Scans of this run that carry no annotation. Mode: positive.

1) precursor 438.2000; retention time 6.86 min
394.202 100
395.197 19
192.032 13
269.193 10
395.212 7
376.195 7
193.039 7
397.236 6
378.194 6
229.135 5
199.112 5
397.178 5
383.213 5
201.171 5
267.110 5
421.250 5
173.054 4
195.114 4

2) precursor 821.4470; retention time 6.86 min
821.449 100
803.418 3
792.439 3
533.185 3
518.602 3
177.110 3
526.251 3
390.197 3
500.133 2
768.399 2
805.503 2
483.282 2
805.476 2
394.126 2
135.118 2
576.140 2
173.041 2
411.420 2

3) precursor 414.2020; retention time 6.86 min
173.133 100
298.045 49
149.024 28
342.212 22
189.055 18
225.159 16
297.041 15
356.083 13
386.226 12
343.212 12
213.166 12
342.199 11
174.140 10
169.100 10
225.172 9
207.066 9
150.024 8
386.244 8

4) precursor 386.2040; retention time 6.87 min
173.134 100
225.161 18
342.207 17
164.069 17
164.077 17
169.102 15
100.041 12
213.170 11
324.202 10
138.057 10
284.185 8
174.147 8
148.127 8
342.232 8
284.170 8
266.158 7
298.209 7
253.124 6

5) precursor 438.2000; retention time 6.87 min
394.196 100
394.213 55
395.204 19
192.030 18
207.070 13
279.129 12
192.023 9
149.133 7
305.025 7
269.190 7
397.234 6
352.127 6
420.231 6
104.114 6
328.166 6
397.311 5
385.185 5
161.138 5

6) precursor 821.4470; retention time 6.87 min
821.453 100
391.195 10
535.159 7
487.760 6
617.952 5
528.218 5
288.080 5
606.693 5
249.130 4
643.368 4
315.145 4
428.202 4
638.227 4
790.405 4
152.065 3
433.188 3
529.375 3
484.045 3

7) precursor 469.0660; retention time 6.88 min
207.066 100
329.731 99
451.326 98
229.175 84
248.225 82
426.137 81
149.028 79
428.199 70
429.223 68
166.168 67
451.304 63
440.721 57
411.206 52
145.101 50
232.115 49
373.191 49
434.196 48
149.016 46

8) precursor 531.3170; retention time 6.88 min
368.295 100
354.237 77
432.360 60
455.293 55
467.878 55
379.120 51
201.200 42
514.270 42
133.090 41
220.113 41
114.099 37
412.287 36
386.232 36
276.001 35
266.111 34
200.161 32
272.168 31
356.086 31

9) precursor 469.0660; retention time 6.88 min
451.262 100
201.174 95
133.094 84
210.160 83
425.192 81
412.179 72
240.105 67
267.167 66
376.249 64
411.047 62
406.319 61
252.167 55
206.128 53
207.064 53
424.207 51
396.224 50
429.089 50
434.280 50

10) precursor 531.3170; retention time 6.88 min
368.293 100
289.136 54
394.195 44
163.079 39
251.134 37
473.299 35
193.103 31
428.017 27
496.241 27
361.327 25
231.137 23
221.122 22
433.706 22
415.169 20
281.103 19
418.227 19
304.100 17
151.115 17

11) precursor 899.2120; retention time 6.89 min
899.212 100
469.075 10
469.094 5
352.998 3
265.107 2
453.114 2
468.188 2
470.083 2
470.100 2
623.281 2
411.031 1
470.337 1
725.364 1
665.296 1
589.056 1
744.328 1
604.188 1
501.203 1

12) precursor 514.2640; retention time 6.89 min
387.216 100
388.228 78
388.213 68
228.123 52
475.109 46
475.095 40
193.010 31
389.228 31
126.129 29
237.125 29
497.203 27
496.231 24
496.312 23
307.143 22
359.002 22
496.269 21
297.113 20
398.256 20

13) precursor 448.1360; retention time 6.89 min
207.066 100
149.024 64
265.109 31
355.078 20
413.126 15
297.042 14
189.058 10
208.070 8
355.093 8
356.086 5
407.220 4
298.038 2
121.026 2
284.176 2

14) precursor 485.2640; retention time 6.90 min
387.179 100
468.213 64
455.999 52
450.231 44
212.217 41
468.199 38
450.282 34
100.087 32
227.176 31
353.180 31
151.115 30
445.207 30
205.112 27
142.045 26
333.143 26
467.216 25
107.090 24
315.170 23

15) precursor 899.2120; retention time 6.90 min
899.212 100
469.090 19
470.259 4
882.438 4
470.079 3
411.037 2
448.721 2
470.224 2
773.238 2
469.202 2
752.488 2
882.253 2
470.108 2
587.405 2
453.122 2
893.508 2
772.830 2
287.242 2

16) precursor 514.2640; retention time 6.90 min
388.229 100
474.940 86
456.153 84
140.071 72
388.213 60
389.228 58
457.325 56
387.220 52
384.177 52
99.039 42
376.179 40
272.098 39
387.236 36
438.228 35
109.102 33
453.213 33
267.126 31
475.108 30

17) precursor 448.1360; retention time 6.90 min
207.065 100
149.024 78
265.111 30
355.075 20
413.123 19
297.042 14
355.093 14
189.054 14
208.073 11
356.090 7
189.064 6
150.031 5
407.206 5
266.118 4
407.228 3
308.182 3
190.059 3
209.074 3

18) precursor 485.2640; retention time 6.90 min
467.279 100
454.235 94
367.167 62
424.209 49
284.105 47
123.119 41
207.059 41
325.135 40
267.172 38
185.086 36
315.177 36
468.272 36
96.089 33
151.109 33
403.833 33
140.049 32
95.081 31
231.176 30

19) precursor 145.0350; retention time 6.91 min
127.053 100
115.053 78
127.061 38
115.061 31
91.057 20
105.075 16
116.062 14
117.068 14
91.053 9
126.045 8
117.075 8
129.071 7
105.071 6
77.038 6
128.063 6
117.081 5
126.051 5
116.054 3

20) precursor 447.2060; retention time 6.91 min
149.025 100
207.066 91
297.041 27
265.118 27
355.093 27
355.078 20
413.132 20
281.234 18
149.016 17
265.105 17
189.053 17
269.199 16
411.280 14
157.107 13
413.144 12
430.212 11
288.208 11
427.685 10

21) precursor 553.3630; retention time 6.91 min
453.335 100
207.173 48
453.354 33
454.341 27
553.358 25
207.182 24
189.162 23
513.297 22
435.323 17
513.334 16
333.128 9
135.084 8
211.144 7
483.102 7
408.342 6
402.220 6
494.280 6
185.134 6

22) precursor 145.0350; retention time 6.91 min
115.056 100
127.055 89
91.054 20
128.060 18
126.046 11
91.062 11
117.074 11
116.058 10
116.068 7
77.039 4
89.042 4
128.072 4
117.066 4
130.075 4
102.045 2
62.985 2
105.067 2
103.055 2

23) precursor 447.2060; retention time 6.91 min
207.067 100
149.024 55
355.081 38
265.109 36
355.098 16
411.306 10
189.056 9
297.043 8
393.269 8
281.240 8
370.205 7
281.229 7
297.032 7
283.088 6
411.288 6
371.197 6
414.134 6
143.104 6

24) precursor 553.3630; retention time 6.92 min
453.339 100
207.177 83
454.336 54
513.282 26
189.165 22
440.170 14
426.347 12
231.147 12
444.729 11
208.180 11
332.090 11
231.188 10
436.345 10
209.127 10
553.355 10
465.299 10
199.155 9
231.168 9

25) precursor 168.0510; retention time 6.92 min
127.054 100
126.043 7
77.044 7
126.051 6
153.069 5
115.054 4
153.077 4
128.057 4
84.959 3
166.067 2

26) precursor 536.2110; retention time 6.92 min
310.077 100
190.086 66
190.095 47
268.065 47
350.210 37
308.211 33
308.192 29
490.238 27
396.221 27
472.210 25
164.073 23
294.083 21
226.117 20
414.227 19
161.135 18
220.032 18
282.172 17
324.205 16

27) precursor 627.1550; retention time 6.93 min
229.055 100
229.046 95
511.167 89
265.115 76
512.162 71
609.185 61
403.110 46
523.137 45
265.102 44
347.101 42
207.061 42
149.033 40
610.162 32
403.212 29
362.086 28
533.992 28
537.188 27
571.427 27

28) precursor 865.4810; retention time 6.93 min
865.478 100
453.335 10
436.221 7
823.107 5
471.346 4
763.223 4
766.438 4
849.494 4
452.344 4
89.063 4
848.423 3
636.953 3
558.227 3
347.206 3
386.202 3
585.408 3
746.883 3
215.123 2

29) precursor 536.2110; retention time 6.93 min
350.213 100
310.079 93
308.208 87
190.087 72
472.226 57
255.151 56
414.115 55
191.092 50
268.065 50
454.033 42
161.126 39
518.224 38
324.199 37
306.063 35
351.217 34
100.047 33
414.128 33
446.203 32

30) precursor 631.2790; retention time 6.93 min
327.142 100
328.148 13
631.284 3
350.136 2

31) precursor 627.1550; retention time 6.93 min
229.054 100
511.160 98
265.109 63
421.119 52
229.045 45
193.059 43
452.758 37
343.071 27
235.028 26
215.096 26
255.088 26
523.131 25
266.076 24
512.163 23
454.115 22
461.139 22
609.250 22
524.125 20

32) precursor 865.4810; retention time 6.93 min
865.470 100
849.495 22
453.280 15
602.380 10
425.234 9
327.193 8
249.141 8
436.211 7
475.096 7
665.782 6
451.314 6
849.378 6
784.529 5
787.200 5
536.231 5
814.389 5
259.093 5
99.044 5

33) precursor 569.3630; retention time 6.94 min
469.332 100
205.157 32
451.319 25
433.307 24
147.121 21
470.327 19
529.302 18
249.188 17
569.364 15
223.177 15
203.152 14
231.137 13
451.341 12
205.166 12
470.345 11
403.310 10
542.770 9
119.089 8

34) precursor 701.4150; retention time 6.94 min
601.371 100
602.385 41
205.160 22
469.330 19
451.315 15
433.302 9
583.373 8
308.125 8
434.303 7
551.383 7
421.302 7
145.103 7
475.108 6
215.094 6
375.191 6
579.372 6
223.173 6
519.138 6

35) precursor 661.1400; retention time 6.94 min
237.077 100
149.033 11
413.239 10
424.217 9
193.061 9
615.171 9
510.238 8
578.203 7
326.165 7
550.243 7
615.248 7
193.049 6
540.086 6
607.255 6
612.298 6
644.329 6
529.397 6
149.020 6

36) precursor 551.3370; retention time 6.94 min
451.315 100
511.233 99
543.792 89
511.261 88
523.279 86
205.157 85
149.139 77
203.137 77
524.299 72
469.077 64
231.135 62
381.204 60
493.277 60
353.017 59
451.331 58
539.396 56
411.030 55
304.006 51

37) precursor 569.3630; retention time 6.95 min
469.330 100
470.336 23
205.159 19
451.330 17
185.139 16
249.189 16
231.134 16
175.150 13
205.173 12
223.171 12
442.340 11
530.213 10
203.141 10
533.353 9
147.116 9
249.154 9
227.176 8
206.164 7

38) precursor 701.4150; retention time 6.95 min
601.373 100
451.324 24
433.316 17
701.411 15
469.341 12
175.157 12
602.387 12
205.161 11
470.340 11
602.369 10
684.298 10
565.357 10
569.395 10
393.276 10
406.335 9
187.146 9
434.308 9
583.358 9

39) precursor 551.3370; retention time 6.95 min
451.313 100
523.272 100
203.142 94
329.175 88
523.799 85
403.335 83
143.085 77
415.325 77
433.322 77
211.166 75
205.163 72
127.078 71
205.152 70
516.263 69
401.252 68
511.302 68
533.274 68
222.187 66

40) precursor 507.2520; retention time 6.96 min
173.061 100
507.258 41
333.205 20
479.278 16
401.235 14
334.212 12
489.284 10
159.083 9
193.059 9
373.234 8
479.290 7
127.058 7
401.313 7
338.134 7
371.236 7
367.973 6
307.375 6
174.064 6

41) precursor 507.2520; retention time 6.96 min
507.258 100
173.058 82
173.067 77
333.209 65
479.286 61
147.086 46
427.248 40
366.654 40
308.130 39
489.236 35
407.342 34
425.249 33
133.071 24
413.229 18
460.278 17
161.096 17
174.062 16
333.191 15

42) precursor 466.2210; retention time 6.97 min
224.121 100
280.188 91
449.240 84
341.126 81
426.208 66
390.244 59
81.075 58
215.151 55
299.163 55
322.259 51
99.043 48
188.119 45
339.095 44
396.995 44
292.080 43
280.070 42
422.155 40
283.203 38

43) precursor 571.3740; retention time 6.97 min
453.348 100
453.331 87
471.351 81
207.172 62
189.174 35
571.368 30
454.340 27
189.163 22
378.295 21
435.322 21
239.189 20
466.363 20
109.069 20
472.368 19
481.272 19
207.183 17
421.315 16
411.328 16

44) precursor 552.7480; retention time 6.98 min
513.279 100
207.176 80
453.331 79
454.341 67
513.299 66
453.349 64
134.065 44
134.058 35
435.322 34
152.069 25
207.188 18
393.286 17
83.053 16
478.013 14
189.167 13
313.179 13
166.125 13
225.124 12

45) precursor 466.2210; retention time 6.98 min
425.210 100
169.079 92
273.954 80
439.306 79
232.097 74
299.251 74
301.179 67
209.133 66
259.116 66
241.164 64
99.049 61
345.692 61
373.232 57
378.236 56
393.226 56
463.280 56
261.002 54
289.163 51

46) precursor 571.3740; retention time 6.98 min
453.337 100
207.175 70
471.348 57
453.358 23
454.351 17
145.108 17
435.318 17
189.163 16
454.335 15
435.347 14
472.234 14
472.345 13
571.382 13
425.339 12
227.145 12
531.357 12
553.372 11
565.326 11

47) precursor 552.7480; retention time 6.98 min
513.283 100
453.339 64
207.175 42
189.165 28
152.074 27
134.060 26
231.147 13
234.131 13
513.313 11
435.343 10
406.207 9
534.326 9
232.114 9
435.324 8
231.135 8
208.172 6
454.338 6
535.288 6

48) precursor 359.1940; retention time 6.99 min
341.222 100
157.103 81
261.190 62
359.192 61
137.093 51
287.204 51
259.130 49
213.170 47
255.130 45
109.108 44
188.075 44
319.148 43
145.067 42
162.007 41
306.199 40
319.718 39
273.156 37
128.064 35

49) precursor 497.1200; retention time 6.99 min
251.093 100
265.108 88
207.065 50
371.206 49
251.085 40
477.220 35
291.092 31
203.114 26
149.023 25
243.112 21
395.183 19
393.068 18
333.134 18
266.112 17
277.087 16
300.156 15
301.222 15
95.095 14

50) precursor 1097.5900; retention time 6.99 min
1079.562 100
621.413 65
622.412 49
470.333 44
622.389 43
152.078 40
1080.557 38
620.392 34
471.355 34
603.397 33
621.391 32
623.388 30
916.476 25
623.414 24
145.055 24
918.497 24
916.505 24
602.382 24

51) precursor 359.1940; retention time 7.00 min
319.231 100
341.206 91
300.198 83
263.219 80
277.202 80
256.230 72
189.058 69
247.192 65
320.164 65
329.184 57
134.062 56
133.101 54
156.100 54
109.110 52
236.161 52
303.211 52
231.878 50
152.148 48

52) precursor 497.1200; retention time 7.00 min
251.089 100
265.107 63
477.247 48
207.064 39
149.022 36
456.238 36
131.050 34
119.091 33
425.221 33
396.198 32
251.102 31
229.047 30
382.179 28
120.042 26
436.216 24
310.247 23
193.051 23
406.176 21

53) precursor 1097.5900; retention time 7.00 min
1097.590 100
621.404 87
1079.563 78
623.409 69
622.416 63
622.392 52
640.434 44
917.513 35
469.331 32
1044.543 31
605.427 31
1080.567 29
605.379 28
1089.419 28
471.339 26
1087.021 25
639.409 24
861.886 23

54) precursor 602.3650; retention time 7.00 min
152.071 100
134.061 95
602.373 47
163.123 33
133.096 28
189.161 24
213.130 21
451.328 20
573.412 19
231.148 19
171.117 19
433.317 18
189.141 18
133.069 16
389.659 14
134.072 14
253.155 13
490.341 13

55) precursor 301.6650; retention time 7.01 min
284.167 100
134.065 57
134.058 49
91.061 27
205.112 17
93.072 12
284.255 11
77.038 10
93.079 9
95.082 9
111.083 9
197.131 9
119.088 9
105.043 8
129.066 8
172.074 8
258.148 8
116.052 7

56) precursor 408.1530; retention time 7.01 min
364.151 100
346.185 57
390.165 56
365.167 38
346.163 34
390.180 30
347.190 25
391.214 22
388.685 17
273.131 16
253.162 16
183.121 16
283.210 16
288.191 16
123.059 15
324.190 15
318.186 15
81.072 14

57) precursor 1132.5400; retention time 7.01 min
1132.524 100
1087.508 49
1087.459 27
1088.472 10
1113.383 10
965.958 8
793.176 7
1110.509 6
1022.935 6
147.042 5
638.403 5
593.385 5
1072.505 5
886.239 5
1095.330 5
669.233 5
947.430 5
854.855 4

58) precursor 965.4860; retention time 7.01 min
965.479 100
674.908 14
835.195 6
934.454 6
671.400 5
481.261 4
949.923 4
603.211 4
492.244 4
680.355 3
557.868 3
952.660 3
828.576 3
578.444 3
605.085 3
675.171 3
918.528 3
668.317 3

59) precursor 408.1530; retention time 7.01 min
364.154 100
346.182 79
390.166 55
391.265 40
364.139 31
211.150 21
347.185 19
365.152 19
272.052 19
298.196 16
351.192 16
344.226 15
204.192 14
157.102 14
185.133 13
391.173 13
121.102 13
161.097 13

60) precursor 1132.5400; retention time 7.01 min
1132.527 100
1087.505 85
1087.460 38
872.368 14
1112.008 12
1109.514 11
1110.517 10
1076.551 9
1073.490 9
790.346 9
1109.478 8
781.397 7
893.322 7
1088.464 7
1088.502 7
1071.542 7
642.528 7
1036.989 6

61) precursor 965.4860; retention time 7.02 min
965.472 100
778.448 9
671.418 8
807.225 8
644.825 6
750.437 6
897.358 6
153.058 6
440.210 5
787.438 5
597.277 5
898.339 5
598.695 5
344.085 4
580.241 4
671.356 4
828.306 4
922.409 4

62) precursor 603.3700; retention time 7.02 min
585.380 100
567.372 38
586.389 38
191.177 35
435.330 30
231.135 27
189.163 26
453.345 22
189.175 22
207.173 22
573.386 16
568.398 16
191.189 14
435.349 13
227.186 12
454.336 12
107.089 10
207.069 10

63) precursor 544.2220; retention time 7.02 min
141.061 100
527.367 74
83.057 63
492.310 63
265.164 61
375.270 61
495.689 60
483.102 59
473.287 57
295.154 56
544.220 56
199.147 54
207.107 53
519.180 53
140.992 51
235.140 51
429.222 49
97.035 47

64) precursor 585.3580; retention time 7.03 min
585.363 100
402.196 66
544.742 56
474.212 52
105.039 52
257.061 50
483.225 48
435.329 38
402.219 35
189.165 31
483.730 30
434.185 29
544.232 27
205.192 26
567.367 26
336.176 25
105.030 23
393.188 21

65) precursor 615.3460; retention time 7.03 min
453.344 100
383.227 38
453.324 32
556.361 23
404.789 18
207.188 18
420.059 17
447.011 17
513.296 17
363.188 16
107.078 16
189.169 16
444.356 15
363.165 15
379.241 15
134.069 14
167.071 14
269.102 14

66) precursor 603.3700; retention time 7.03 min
585.384 100
603.374 95
567.369 50
191.179 48
187.148 47
393.322 39
435.327 32
436.343 31
231.139 29
586.379 28
189.162 23
267.172 22
189.174 22
417.332 21
453.340 21
557.391 20
454.349 20
147.114 18

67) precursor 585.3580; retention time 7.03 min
402.204 100
105.034 99
257.064 99
567.369 92
483.731 81
189.171 69
207.069 69
474.720 67
465.209 65
105.040 63
544.256 60
483.234 59
257.055 58
483.217 55
402.698 51
393.069 49
239.153 48
336.673 48

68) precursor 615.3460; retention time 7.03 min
453.342 100
534.261 39
301.228 27
215.189 23
575.375 23
449.285 22
575.307 21
462.128 19
502.717 19
425.336 18
589.696 17
255.179 16
317.172 16
509.291 15
315.084 14
443.262 14
513.854 14
399.211 13

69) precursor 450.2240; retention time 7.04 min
285.189 100
414.228 43
120.068 43
313.184 40
285.178 33
269.197 32
267.172 27
227.143 23
415.225 22
267.183 19
102.055 19
368.224 15
239.185 14
225.163 12
211.163 11
314.182 10
271.170 10
313.170 10

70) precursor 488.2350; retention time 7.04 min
99.044 100
470.284 94
176.160 72
386.163 70
207.075 66
431.263 64
470.305 54
202.094 45
209.095 45
407.275 41
470.193 41
452.283 39
448.175 38
189.100 37
205.161 37
283.206 35
109.105 34
254.150 33

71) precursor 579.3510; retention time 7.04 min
245.075 100
218.131 90
550.340 87
301.076 78
486.211 75
413.735 69
353.095 68
554.290 56
408.192 55
470.390 47
78.044 43
404.176 40
355.236 38
393.110 38
189.061 36
214.084 36
358.216 36
382.154 36

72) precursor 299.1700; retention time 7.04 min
257.184 100
201.120 85
253.198 79
281.193 78
143.091 70
174.113 70
178.024 59
204.152 59
226.146 59
91.054 58
171.123 55
133.107 54
243.098 54
125.014 52
177.130 47
161.093 46
149.098 40
101.114 38

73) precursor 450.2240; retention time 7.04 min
285.182 100
285.193 81
414.227 79
267.179 67
269.191 53
286.186 38
102.056 37
120.065 31
313.189 28
313.176 28
249.166 25
286.199 18
209.131 17
368.227 17
225.165 15
295.171 15
231.143 13
74.059 12

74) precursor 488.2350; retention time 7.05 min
133.091 100
99.049 99
149.022 66
371.746 66
470.335 60
471.295 60
354.188 58
185.140 56
437.254 50
435.257 49
458.345 48
426.294 46
246.228 45
245.127 44
286.149 44
99.042 43
205.168 41
225.165 41

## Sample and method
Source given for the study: cover crops
Study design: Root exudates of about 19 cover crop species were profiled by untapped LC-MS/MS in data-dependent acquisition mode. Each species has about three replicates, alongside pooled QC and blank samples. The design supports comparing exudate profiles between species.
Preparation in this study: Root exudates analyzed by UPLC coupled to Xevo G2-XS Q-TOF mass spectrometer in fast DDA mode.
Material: root exudate
Dataset: CoverCrop RootExudates LCMS/MS DDA
MassIVE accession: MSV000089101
